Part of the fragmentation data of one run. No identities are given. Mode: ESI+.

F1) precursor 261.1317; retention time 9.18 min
95.0459 53
95.0827 43
115.0739 19
123.0788 50
138.1034 42
148.1123 53
152.9701 29
173.0537 31
176.9851 50
179.1403 50
184.9902 43
185.0690 67
186.9818 55
203.0795 19
207.0960 31
209.1335 58
217.0672 45
219.1370 31
237.9965 39
259.1405 40
261.1331 999

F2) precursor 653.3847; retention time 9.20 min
98.0652 39
109.0998 42
115.0766 36
121.0625 42
123.0431 69
123.0811 30
137.0597 35
137.0936 47
140.0847 47
149.1368 30
169.0922 35
179.1025 46
184.0679 35
195.1743 30
207.1012 44
238.1155 34
249.1134 43
293.1650 42
329.1831 48
345.1535 64
349.1691 37
369.1848 41
417.2252 34
649.4123 38
650.5385 42
651.3441 67
651.4337 40
653.3871 999

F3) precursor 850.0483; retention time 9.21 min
123.0406 100
157.0912 52
185.9489 64
209.0768 52
227.9267 44
228.9088 56
237.1124 44
245.9401 64
248.9206 47
255.1184 46
313.1614 42
543.9549 40
583.9606 50
675.9789 93
808.0009 999
809.0117 152
847.4104 61
850.0359 74

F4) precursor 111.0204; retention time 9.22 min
78.9986 676
79.9966 99
80.9962 44
83.0838 41
83.9975 85
84.9919 44
88.0045 999
89.0013 137
92.9928 52
93.9991 58
97.0097 259
98.0042 178
100.0155 66
101.0075 48
101.9476 47
109.0176 83

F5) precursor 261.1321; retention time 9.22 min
95.0476 44
95.0853 102
109.0975 44
140.9854 66
152.9848 30
165.0912 88
174.9955 58
183.1023 92
190.0244 40
201.1662 84
227.1628 84
234.8957 48
261.1330 999

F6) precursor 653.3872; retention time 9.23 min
95.0849 43
99.0416 38
101.0603 45
109.1018 61
113.0588 60
115.0751 57
123.0806 68
123.1171 50
151.0766 56
165.1391 41
179.1419 38
183.0667 52
183.1373 42
209.0520 38
223.0922 76
239.1245 47
255.1229 38
285.1343 41
329.1551 75
337.2089 43
345.1552 50
351.1842 55
405.2200 42
581.2986 71
650.6602 65
651.3189 67
651.4205 58
653.3881 999

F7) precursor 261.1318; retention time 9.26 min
80.9488 54
96.0916 54
111.0437 35
115.0638 55
115.9641 43
122.1018 54
134.0835 20
155.0837 59
156.0737 49
158.1116 72
162.9804 40
163.0307 35
166.1278 39
172.9931 42
175.1131 37
187.0262 60
203.0009 40
204.0070 49
212.0847 52
238.9706 51
259.1054 55
261.1328 999

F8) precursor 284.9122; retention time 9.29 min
79.0520 436
81.0706 361
83.0863 521
85.0273 383
95.0850 999
97.0656 680
113.0600 361
115.9634 807
123.0795 871
125.0968 871
126.9661 893
141.0913 542
158.9892 553
169.0916 584
175.1102 361
182.1147 436
182.1964 521
185.1292 361
191.0040 372
192.8767 595
205.1688 372
213.2083 446
225.1143 521
233.8976 414
238.1868 404
258.1684 372
262.8920 457
266.2552 467

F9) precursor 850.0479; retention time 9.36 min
121.0196 51
123.0416 47
147.1151 44
164.9601 50
167.9371 62
183.0634 76
193.0819 55
197.0808 56
225.9350 41
227.9257 139
228.9128 70
236.9599 43
248.9179 54
267.1218 45
385.1880 67
415.1919 53
417.2234 47
459.2156 58
488.2376 52
543.9757 58
563.9673 49
655.9782 53
675.9730 67
808.0010 999
809.0074 115
810.0024 47
847.4374 50
850.0534 131

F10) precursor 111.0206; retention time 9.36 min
78.9986 431
79.9949 57
83.9967 169
88.0041 999
89.0027 242
93.0008 42
97.0096 639
98.0012 192
98.9951 65
100.0123 85
101.0107 163
106.0151 124
109.0190 104

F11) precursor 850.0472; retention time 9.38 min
97.0624 47
97.1030 47
137.0567 42
154.9977 47
181.0857 59
183.9551 63
216.9559 41
227.9259 96
228.9089 219
243.9462 44
245.9367 102
247.9311 60
248.9150 66
255.1221 55
297.9317 51
319.9372 50
339.9422 51
443.2346 67
477.2505 41
532.2549 50
533.2547 44
543.9641 69
563.9773 47
675.9799 95
717.6011 56
807.9994 999
809.0120 211
847.4454 66

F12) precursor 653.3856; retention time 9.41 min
83.0869 42
97.0630 65
99.0437 67
99.0804 37
109.1010 69
123.0444 71
123.0796 42
137.0994 33
183.0642 36
184.1095 33
194.0912 35
209.0839 48
237.1102 44
253.1430 40
293.1626 40
295.1606 31
321.1992 31
325.1332 32
325.1825 35
327.1429 34
329.1602 54
345.1517 58
353.1515 46
369.1674 46
397.1961 50
427.1934 31
651.3399 53
653.3886 999

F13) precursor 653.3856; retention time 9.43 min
99.0427 52
115.0770 47
121.0650 45
121.0991 58
123.0415 86
123.1170 52
125.0976 31
127.0743 31
152.0489 31
161.9920 27
179.0671 29
181.0490 44
191.1081 32
199.0890 40
209.0909 31
227.0935 28
235.1309 74
267.1275 68
271.1537 31
311.2932 34
345.1921 29
367.1649 30
381.1959 79
397.1773 36
650.4337 35
651.3169 76
651.3683 60
653.3891 999

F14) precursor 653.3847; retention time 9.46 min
85.0660 71
97.0639 66
99.0461 50
107.0866 54
109.0648 56
115.0739 49
131.0712 51
137.0577 101
151.1102 48
165.0583 48
179.0675 45
195.1003 53
197.0818 64
237.1072 56
243.0945 52
267.1199 51
311.1445 67
311.2970 93
329.1568 108
351.1796 55
377.2568 47
381.1877 51
423.1936 59
492.2170 62
650.4493 51
651.3882 66
651.5618 59
653.3877 999

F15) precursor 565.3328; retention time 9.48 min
77.0382 53
99.0416 66
113.0587 102
123.0451 141
123.0819 120
137.0582 60
141.0937 51
159.0717 51
165.0512 51
165.0901 73
171.0312 72
193.0847 76
197.0789 65
203.0943 53
209.0756 54
211.0906 122
221.0855 63
237.1089 54
267.2765 57
271.1210 83
282.2832 129
283.1133 82
285.1331 85
310.3129 79
365.2648 58
563.4246 59
563.5591 53
565.3335 999

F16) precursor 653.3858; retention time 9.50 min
95.0850 61
100.1115 42
107.0838 54
109.1000 117
113.0620 68
123.0384 66
123.0810 66
124.0835 46
137.0581 59
153.0922 45
163.0737 58
164.0204 45
172.0366 47
181.0896 64
193.0883 63
193.1209 108
197.0767 57
211.0940 72
221.1170 57
237.1069 75
298.0842 54
311.2913 65
325.1650 53
339.1570 53
393.1938 49
651.3314 75
651.4994 48
653.3889 999

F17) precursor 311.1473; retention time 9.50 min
81.0690 424
85.0285 384
97.0646 616
99.0471 735
107.0841 416
109.1061 903
121.0638 519
123.0404 815
123.0790 863
123.1207 336
134.8286 464
135.1204 503
137.0575 464
137.0979 536
153.0964 352
170.0578 344
177.0915 384
177.1310 416
178.0558 336
179.0640 464
181.1199 368
183.0666 400
195.0989 767
195.1382 431
197.0815 336
309.1298 999
309.1587 360
311.1496 519

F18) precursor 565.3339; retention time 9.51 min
93.0670 61
97.0631 52
99.0447 95
109.1006 118
123.1170 72
140.9894 44
157.0912 57
158.0898 75
162.1351 53
165.1273 85
169.0590 49
169.0866 50
182.1268 47
197.0814 74
199.0603 49
211.0982 49
223.2158 51
237.1116 69
281.1003 47
283.2820 89
309.1646 60
309.3346 61
310.3144 68
319.1896 84
563.2226 53
563.2667 81
563.5578 49
565.3368 999

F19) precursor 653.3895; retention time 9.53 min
85.0649 46
97.0658 73
97.1000 47
111.0806 58
121.1009 70
123.0440 111
137.0589 96
141.0610 59
141.9475 41
153.0938 42
173.0036 62
189.1333 42
197.0838 62
223.0885 76
243.0920 49
253.1090 42
265.1059 49
271.1133 42
271.1440 49
284.2711 50
315.1817 54
329.1603 47
335.2263 49
351.2230 51
383.1786 42
505.2508 53
650.4349 43
653.3875 999

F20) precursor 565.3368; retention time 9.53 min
95.0854 55
97.0704 49
97.1024 48
101.0602 59
109.0608 73
109.1029 56
111.0030 53
111.0785 79
120.0851 54
121.1028 62
123.0402 84
123.0824 48
123.1139 62
137.0962 85
177.0936 58
181.0844 57
197.0793 56
217.1025 51
255.1137 61
267.1036 60
282.2818 136
283.2839 105
299.3121 111
310.3151 111
337.1846 70
545.3749 65
563.3079 106
565.3336 999

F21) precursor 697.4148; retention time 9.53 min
81.0692 73
100.1164 57
101.0604 105
104.9989 166
109.1045 89
116.0688 60
123.0425 97
123.0817 150
124.0870 64
136.0643 67
150.0649 64
179.0673 62
195.0976 67
211.0975 73
221.1154 59
237.1059 67
255.1262 90
269.1376 86
271.1140 69
297.1325 73
311.2915 157
359.1667 97
395.2142 59
403.1947 58
410.1754 58
429.3132 65
504.2443 62
697.4140 999

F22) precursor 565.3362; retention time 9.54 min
95.0850 72
99.0098 47
111.0810 53
113.0576 92
115.0747 48
121.1002 55
123.0401 131
123.0793 72
137.0579 55
163.1119 62
174.9933 58
185.1282 47
215.0164 58
227.0887 56
235.1337 62
237.1131 61
251.1361 49
253.1115 54
263.1584 57
267.1236 111
282.2782 103
310.3113 91
311.1494 59
363.1807 53
524.4266 67
563.2657 69
563.3686 77
565.3353 999

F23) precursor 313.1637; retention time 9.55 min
80.0238 192
81.0289 308
95.0872 388
99.0464 170
121.0988 424
123.0452 299
123.0797 348
125.0204 187
125.0964 397
133.1006 192
137.0574 290
139.1172 196
151.1094 250
152.0798 223
157.0321 183
160.0855 183
179.0636 178
179.1109 214
181.0829 504
207.0332 263
212.1115 196
223.0749 308
235.1317 192
253.1430 272
256.1306 192
265.1911 187
311.1478 566
313.1648 999

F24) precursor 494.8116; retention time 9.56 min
107.0840 405
109.0672 699
113.0592 496
115.0752 392
123.0433 692
123.0810 718
128.8768 313
137.0597 431
139.0706 379
153.0924 470
157.0901 353
171.8649 392
181.0853 653
190.8673 359
195.0235 326
198.8711 418
207.0605 444
274.7989 359
318.8008 307
321.1688 411
361.2496 346
363.7824 470
381.7944 999
397.7933 313
426.7944 529
427.8016 405
489.8082 607
493.2298 757

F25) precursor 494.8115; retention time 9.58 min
97.0637 968
99.0438 859
105.0721 616
109.0625 414
109.1018 481
113.0581 409
115.0773 777
123.0408 704
123.0771 399
123.1181 445
124.0454 362
141.0909 461
157.0881 352
169.0599 336
193.0870 502
223.0935 440
226.8908 461
294.7884 357
295.1684 347
318.7913 601
363.7983 466
381.8023 782
413.8120 378
424.8018 497
426.8013 999
487.8144 409
489.8023 543
493.2364 895

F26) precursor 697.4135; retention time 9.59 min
99.0441 92
99.0832 111
109.0632 100
111.0449 79
113.0585 92
123.0403 302
165.0916 77
179.1152 85
209.0787 128
211.0913 103
221.0295 77
237.1188 102
238.1129 79
239.1277 77
296.1690 75
312.3034 118
329.1581 144
335.1549 95
335.1783 77
357.2855 96
375.1633 75
385.1811 134
395.2004 78
431.1864 91
455.2281 117
457.2576 78
695.3158 110
697.4135 999

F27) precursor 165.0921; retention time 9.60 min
91.0528 273
93.0675 217
105.0696 179
107.0767 386
115.9631 245
120.0318 236
120.0826 434
123.1154 405
124.0826 339
124.1156 311
125.0820 217
133.0782 292
135.9669 311
136.1146 330
147.0806 207
149.0168 320
149.0567 236
165.0948 999

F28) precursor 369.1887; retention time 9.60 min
81.0690 198
83.0858 198
91.0597 181
97.0652 191
99.0440 211
99.0806 171
107.0451 181
109.0638 285
111.0831 205
123.0432 329
123.0798 577
137.0605 372
137.0951 164
141.0945 218
147.0251 148
164.0802 211
179.0660 188
191.1102 148
191.1796 255
237.1119 322
255.1557 261
285.0035 302
286.0996 158
294.1753 151
355.0628 151
367.1675 312
367.2490 188
369.1898 999

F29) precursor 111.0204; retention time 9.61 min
78.9982 500
79.9957 98
83.9968 117
84.9949 57
88.0046 998
89.0023 225
93.0021 111
97.0096 999
98.0017 328
98.9646 44
100.0116 124
106.0148 297
107.0141 74
109.0163 108

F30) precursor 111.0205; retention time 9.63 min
78.9996 270
79.9975 92
83.9964 135
84.9944 63
88.0045 999
89.0027 296
91.0077 84
93.0021 70
97.0092 791
98.0061 287
100.0143 156
101.0112 47
106.0152 364
107.0129 53

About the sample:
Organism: Eggerthella lenta
Acquired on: maXis
Study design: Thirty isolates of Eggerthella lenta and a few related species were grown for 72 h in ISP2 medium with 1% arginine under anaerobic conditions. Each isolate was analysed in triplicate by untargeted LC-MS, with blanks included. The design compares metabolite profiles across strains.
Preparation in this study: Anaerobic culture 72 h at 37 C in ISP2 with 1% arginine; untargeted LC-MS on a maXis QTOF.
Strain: 1160AFAAUCSF
Medium: ISP2 with 1% arginine
Method: maXis
Setting: anaerobic, 37 C
Time: 72 h
Title: UCSF E lenta cultures of 30 isolates
Keywords: culture
